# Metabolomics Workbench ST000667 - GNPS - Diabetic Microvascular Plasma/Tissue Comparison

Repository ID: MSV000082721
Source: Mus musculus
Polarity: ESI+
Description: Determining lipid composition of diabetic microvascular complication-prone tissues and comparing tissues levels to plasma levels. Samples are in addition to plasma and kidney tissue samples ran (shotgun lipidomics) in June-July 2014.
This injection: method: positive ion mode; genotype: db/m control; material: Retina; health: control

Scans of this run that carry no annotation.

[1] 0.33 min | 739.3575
[
217.0924; 100%
433.1807; 87%
155.0618; 68%
389.1602; 57%
173.0688; 49%
649.2648; 46%
605.2379; 44%
693.2998; 34%
722.2722; 31%
561.2270; 31%
363.9109; 24%
730.8110; 23%
477.2133; 19%
477.1920; 19%
345.1302; 17%
261.1187; 17%
524.9115; 17%
730.4116; 17%
367.9064; 16%
365.9081; 14%
418.9143; 13%
327.1223; 13%
]

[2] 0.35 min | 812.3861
[
812.3834; 100%
433.2078; 23%
777.3549; 18%
649.3044; 14%
652.2001; 9%
561.2554; 9%
217.1069; 8%
389.1783; 8%
155.0698; 6%
678.6962; 5%
173.0805; 5%
464.6859; 5%
605.2805; 5%
437.1891; 5%
571.6968; 4%
599.1946; 4%
517.6808; 4%
463.6909; 4%
345.1537; 4%
545.1973; 3%
693.3300; 3%
651.2829; 3%
]

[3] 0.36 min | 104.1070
[
60.0796; 100%
58.0641; 68%
59.0727; 5%
87.0414; 3%
]

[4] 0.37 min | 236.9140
[
138.9382; 100%
136.9400; 46%
236.9151; 15%
96.9226; 2%
]

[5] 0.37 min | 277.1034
[
112.8959; 100%
277.1037; 97%
136.9406; 6%
]

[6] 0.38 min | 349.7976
[
201.9339; 100%
349.7953; 35%
112.8964; 15%
275.8752; 7%
112.9073; 6%
275.8621; 6%
]

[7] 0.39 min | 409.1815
[
409.1815; 100%
310.8468; 86%
114.8933; 48%
112.8957; 27%
212.8685; 22%
136.9406; 17%
308.8485; 9%
234.9168; 7%
210.8738; 6%
212.9706; 4%
236.9163; 3%
138.9375; 3%
268.8311; 2%
310.9457; 2%
]

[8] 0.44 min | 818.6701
[
818.6638; 100%
720.6836; 64%
758.6741; 44%
540.7485; 42%
524.7280; 37%
578.6521; 32%
268.8276; 31%
540.6937; 28%
720.6517; 27%
308.8575; 25%
622.7174; 23%
286.8094; 23%
540.9169; 19%
332.8945; 18%
788.6877; 17%
426.7606; 17%
292.8688; 16%
622.5748; 15%
112.8954; 14%
294.8819; 14%
466.7800; 13%
448.7950; 13%
]

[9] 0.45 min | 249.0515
[
249.0534; 100%
136.0741; 23%
166.9480; 23%
136.9395; 7%
212.8453; 6%
114.8960; 5%
231.1371; 4%
189.0099; 4%
214.1851; 3%
143.0750; 3%
150.9744; 2%
]

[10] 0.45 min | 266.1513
[
266.1525; 100%
231.1352; 11%
152.0445; 9%
249.1069; 5%
101.0604; 4%
231.0951; 4%
116.0515; 2%
213.1237; 2%
116.0581; 1%
249.1239; 1%
249.1863; 1%
]

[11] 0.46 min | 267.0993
[
267.1023; 100%
168.9494; 18%
94.9291; 7%
109.0644; 5%
164.9339; 4%
121.0662; 3%
166.9506; 3%
116.8877; 2%
]

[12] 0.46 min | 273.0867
[
114.8937; 100%
116.8915; 24%
154.9286; 21%
213.1340; 16%
214.8403; 8%
]

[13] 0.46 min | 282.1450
[
212.1287; 100%
265.1723; 24%
99.0053; 15%
180.9694; 13%
247.1143; 12%
245.9493; 12%
222.1268; 11%
222.1520; 11%
115.0464; 11%
144.0671; 10%
247.1287; 8%
59.0643; 6%
59.0502; 6%
187.1161; 3%
101.0575; 2%
]

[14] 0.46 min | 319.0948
[
138.9384; 100%
136.9391; 71%
220.9390; 59%
236.9131; 32%
218.9432; 29%
274.9065; 28%
94.9304; 27%
160.9013; 12%
176.9307; 12%
234.9124; 9%
274.9182; 9%
236.8785; 6%
221.0312; 6%
176.8744; 5%
112.8943; 4%
220.8969; 3%
220.9955; 3%
215.0007; 3%
139.0015; 2%
]

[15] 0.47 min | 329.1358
[
329.1369; 100%
136.9435; 11%
112.8959; 9%
210.1262; 9%
242.9652; 8%
238.1170; 8%
121.0012; 8%
312.1948; 5%
231.1047; 4%
209.1178; 4%
114.8957; 4%
]

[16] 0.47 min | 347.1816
[
347.1814; 100%
287.0779; 13%
120.9657; 12%
249.0515; 7%
265.0298; 6%
166.9489; 4%
136.9391; 4%
265.1149; 2%
136.9764; 1%
303.0156; 1%
112.8957; 1%
212.8374; 1%
94.9272; 1%
249.0259; 1%
]

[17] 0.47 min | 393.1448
[
294.9281; 100%
393.1466; 85%
136.9391; 45%
176.8757; 19%
114.8917; 15%
294.8759; 14%
332.8141; 11%
212.8392; 7%
112.8925; 6%
333.0755; 6%
295.1784; 5%
250.9081; 4%
295.1238; 3%
160.9051; 2%
149.0204; 2%
294.8511; 2%
]

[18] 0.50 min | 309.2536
[
309.2527; 100%
292.2004; 60%
236.1624; 27%
123.1175; 15%
209.1295; 6%
170.1156; 5%
112.8976; 4%
218.1311; 4%
136.9397; 4%
208.1447; 2%
59.0540; 2%
81.0693; 2%
84.0826; 2%
116.9702; 2%
134.0645; 1%
291.2120; 1%
195.0332; 1%
]

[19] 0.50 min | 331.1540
[
270.9471; 100%
331.1546; 90%
232.9894; 10%
271.1085; 8%
314.1396; 7%
136.9401; 7%
210.9876; 6%
249.0443; 5%
150.0268; 4%
112.8991; 3%
149.0219; 3%
218.1340; 2%
]

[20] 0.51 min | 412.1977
[
412.1989; 100%
395.2080; 8%
395.2571; 2%
161.0952; 1%
87.0517; 1%
]

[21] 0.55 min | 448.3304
[
297.1339; 100%
133.0636; 96%
431.2092; 55%
59.0641; 48%
448.3273; 47%
279.1319; 19%
431.2318; 16%
431.1826; 10%
390.2795; 10%
285.2350; 8%
60.0648; 8%
105.0704; 6%
105.0872; 5%
60.0910; 4%
151.0742; 3%
]

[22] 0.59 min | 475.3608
[
475.3628; 100%
376.2591; 79%
59.0626; 18%
100.1125; 10%
415.2090; 7%
302.1849; 3%
60.0648; 3%
292.1994; 2%
363.1859; 2%
473.7438; 2%
]

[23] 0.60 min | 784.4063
[
398.2396; 100%
376.2589; 15%
784.4100; 12%
393.2822; 9%
409.2862; 3%
414.2126; 3%
767.5035; 3%
453.1689; 2%
]

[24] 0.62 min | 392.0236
[
374.2411; 100%
375.2468; 19%
376.2644; 13%
359.2120; 3%
376.2475; 2%
]

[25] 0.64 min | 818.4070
[
415.2103; 100%
432.2372; 49%
387.1790; 25%
818.4088; 22%
404.2055; 13%
119.0862; 13%
281.1372; 5%
135.0810; 4%
]

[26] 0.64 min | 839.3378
[
453.1661; 100%
425.1351; 27%
839.3321; 11%
]

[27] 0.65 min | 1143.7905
[
393.2856; 100%
768.5345; 85%
376.2589; 57%
751.5071; 29%
1143.7832; 20%
]

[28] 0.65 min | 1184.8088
[
434.3110; 100%
809.5604; 29%
1184.8054; 15%
376.2607; 2%
]

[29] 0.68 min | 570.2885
[
570.2872; 100%
195.0363; 94%
116.9696; 10%
376.2574; 4%
134.9793; 2%
]

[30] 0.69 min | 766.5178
[
376.2581; 100%
393.2850; 60%
374.2433; 18%
749.4935; 15%
766.5191; 9%
454.1657; 3%
]

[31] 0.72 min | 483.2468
[
483.2476; 100%
69.0460; 35%
415.2078; 30%
119.0854; 19%
135.0790; 8%
464.8440; 7%
415.2332; 7%
232.9959; 5%
195.0393; 5%
119.1036; 5%
133.0616; 4%
397.1974; 3%
283.1761; 1%
]

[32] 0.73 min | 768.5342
[
376.2589; 100%
393.2845; 56%
768.5348; 15%
751.5083; 8%
454.1682; 5%
453.1653; 4%
]

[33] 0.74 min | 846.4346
[
415.2100; 100%
432.2376; 42%
846.4395; 18%
119.0852; 10%
281.1367; 4%
431.2107; 3%
397.2004; 3%
135.0813; 2%
430.2075; 2%
]

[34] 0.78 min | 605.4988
[
230.2478; 100%
605.4981; 89%
207.0991; 4%
263.1601; 4%
264.1678; 3%
212.2373; 2%
455.1656; 2%
]

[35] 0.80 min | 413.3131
[
413.3155; 100%
293.0018; 95%
232.9823; 53%
250.9910; 51%
311.0158; 33%
148.8881; 19%
123.1182; 18%
340.2274; 17%
353.0329; 16%
269.0040; 10%
146.8774; 10%
263.1259; 7%
232.9186; 6%
395.2523; 6%
270.9405; 5%
119.0874; 5%
59.0622; 3%
374.2483; 2%
]

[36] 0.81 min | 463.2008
[
463.1951; 100%
380.9514; 58%
59.0621; 51%
414.2936; 22%
446.1253; 16%
446.1357; 10%
195.0396; 9%
298.9575; 8%
402.9083; 6%
344.2351; 6%
342.0143; 3%
]

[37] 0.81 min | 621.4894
[
230.2473; 100%
621.4944; 83%
392.2573; 4%
361.2730; 3%
]

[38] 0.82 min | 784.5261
[
376.2596; 100%
393.2845; 59%
392.2535; 31%
784.5291; 16%
767.4980; 13%
374.2428; 4%
409.2723; 3%
308.1954; 3%
]

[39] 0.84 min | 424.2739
[
195.0356; 100%
230.2465; 97%
407.1316; 57%
407.1519; 38%
116.9674; 33%
105.0718; 25%
424.2705; 23%
304.1932; 20%
133.0836; 4%
]

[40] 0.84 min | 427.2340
[
232.9919; 100%
59.0628; 65%
126.0218; 18%
338.9828; 15%
]

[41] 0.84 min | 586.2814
[
195.0355; 100%
586.2809; 93%
392.2568; 19%
116.9677; 18%
308.1806; 7%
]

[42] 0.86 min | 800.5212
[
392.2544; 100%
783.5035; 18%
409.2802; 15%
800.5280; 10%
374.2438; 8%
308.1961; 4%
414.2263; 2%
]

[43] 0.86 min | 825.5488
[
434.3133; 100%
450.2993; 13%
450.3185; 7%
453.1697; 3%
763.2723; 3%
392.2542; 2%
]

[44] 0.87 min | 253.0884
[
195.0342; 100%
116.9681; 58%
59.0630; 29%
253.0893; 13%
134.9778; 5%
114.9509; 2%
152.9865; 2%
]

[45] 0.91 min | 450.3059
[
432.8847; 100%
433.1761; 74%
119.0850; 35%
59.0621; 27%
98.9853; 20%
320.9212; 14%
208.9530; 12%
406.2233; 11%
210.9510; 11%
322.9150; 7%
392.2482; 6%
421.2470; 5%
308.1961; 5%
406.2425; 4%
377.1822; 4%
212.9457; 4%
420.2497; 3%
135.0810; 3%
165.0266; 3%
433.3229; 2%
397.2314; 2%
155.0715; 2%
]

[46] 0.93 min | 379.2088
[
214.9529; 100%
322.9101; 39%
306.2411; 28%
123.1173; 22%
232.9617; 22%
258.9454; 22%
257.0040; 17%
59.0659; 11%
172.9426; 11%
258.9790; 10%
98.9777; 10%
362.2770; 9%
318.9902; 9%
292.2000; 8%
149.0222; 8%
256.9630; 8%
230.9016; 7%
210.9566; 7%
98.9879; 6%
274.9731; 5%
259.0167; 5%
319.1893; 3%
]

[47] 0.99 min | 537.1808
[
195.0349; 100%
537.1813; 18%
116.9684; 14%
372.9365; 4%
134.9784; 4%
532.1096; 3%
152.9878; 2%
133.0594; 2%
]

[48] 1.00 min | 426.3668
[
426.3675; 100%
59.0634; 36%
285.2371; 35%
409.3094; 21%
195.0378; 14%
91.0570; 12%
409.2848; 10%
149.0242; 9%
307.9761; 5%
105.0722; 3%
]

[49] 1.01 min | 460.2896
[
363.3106; 100%
380.3369; 34%
195.1232; 11%
133.0831; 5%
89.0613; 4%
177.1122; 3%
135.0797; 3%
340.2234; 2%
415.2121; 2%
]

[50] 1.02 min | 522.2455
[
505.2217; 100%
522.2481; 29%
105.0715; 29%
449.1461; 26%
385.1658; 22%
393.0883; 15%
119.0488; 12%
265.1037; 9%
260.9899; 4%
401.9373; 4%
337.0133; 4%
505.3206; 3%
461.9870; 3%
399.1396; 3%
357.9020; 3%
]

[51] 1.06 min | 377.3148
[
256.9641; 100%
377.3130; 42%
274.9730; 37%
304.2278; 15%
98.9753; 5%
238.1792; 3%
214.9543; 3%
317.0133; 3%
196.9173; 2%
]

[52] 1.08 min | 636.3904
[
556.4396; 100%
619.2210; 51%
636.3920; 37%
539.4232; 16%
501.1341; 13%
539.4103; 13%
619.2584; 6%
177.1118; 4%
371.2352; 4%
133.0874; 3%
532.1108; 3%
493.2125; 3%
619.1292; 2%
575.9265; 2%
576.2483; 2%
313.1377; 2%
]

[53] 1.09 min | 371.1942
[
59.0632; 100%
371.1968; 34%
268.2635; 27%
195.0342; 12%
116.9694; 4%
232.9832; 4%
329.0105; 4%
353.0468; 3%
311.0107; 3%
250.9974; 3%
268.9468; 3%
275.2870; 2%
]

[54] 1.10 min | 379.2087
[
214.9544; 100%
256.9624; 33%
232.9628; 31%
258.9305; 18%
276.9568; 17%
258.9658; 16%
319.0035; 15%
216.9440; 14%
306.2439; 14%
149.0217; 14%
275.0074; 13%
172.9420; 12%
319.1642; 12%
59.0617; 10%
298.9580; 10%
299.0105; 10%
217.0182; 10%
260.9486; 9%
256.9991; 9%
154.9335; 8%
230.9009; 8%
123.1170; 8%
]

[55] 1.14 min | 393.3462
[
376.2586; 100%
393.3452; 15%
302.1859; 6%
320.2598; 4%
293.1849; 3%
292.1985; 3%
]

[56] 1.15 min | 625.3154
[
625.3181; 100%
237.0812; 20%
504.1964; 17%
431.1050; 11%
565.2255; 9%
563.0660; 8%
195.0331; 8%
504.1738; 8%
463.1220; 7%
565.2667; 6%
431.1200; 6%
398.9404; 3%
237.0984; 3%
116.9659; 2%
]

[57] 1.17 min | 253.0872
[
195.0355; 100%
116.9681; 71%
59.0630; 39%
253.0871; 9%
134.9801; 6%
114.9530; 3%
88.9368; 3%
152.9884; 2%
]

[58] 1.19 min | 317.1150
[
317.1151; 100%
256.9615; 59%
257.0082; 21%
196.9146; 14%
274.9801; 10%
98.9743; 8%
299.2645; 5%
282.2522; 5%
196.9487; 4%
136.9296; 3%
]

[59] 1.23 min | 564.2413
[
564.2426; 100%
503.1824; 60%
367.1901; 16%
133.0673; 5%
413.2012; 4%
179.9820; 4%
521.2019; 2%
105.0685; 1%
415.8621; 1%
]

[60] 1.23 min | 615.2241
[
573.1721; 100%
615.2291; 40%
455.0946; 28%
495.1307; 27%
518.1689; 10%
377.0535; 9%
495.1124; 6%
455.1180; 5%
119.0857; 4%
]

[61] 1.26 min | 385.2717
[
385.2718; 100%
368.3175; 38%
59.0624; 29%
327.2446; 16%
325.0313; 16%
280.9861; 11%
264.9501; 11%
133.0981; 8%
81.0732; 6%
177.1099; 6%
117.0688; 5%
289.3008; 4%
]

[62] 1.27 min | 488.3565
[
488.3528; 100%
359.2040; 63%
471.3358; 45%
277.2210; 19%
89.0615; 12%
471.3192; 12%
121.0665; 10%
177.1193; 10%
277.2110; 9%
253.1413; 9%
165.0880; 8%
321.2462; 6%
133.0859; 4%
415.2431; 4%
294.2548; 3%
59.0649; 3%
196.0451; 3%
119.0908; 2%
]

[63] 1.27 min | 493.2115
[
493.2120; 100%
415.1698; 17%
375.1310; 16%
119.0841; 8%
257.0635; 5%
476.2889; 2%
308.1169; 2%
]
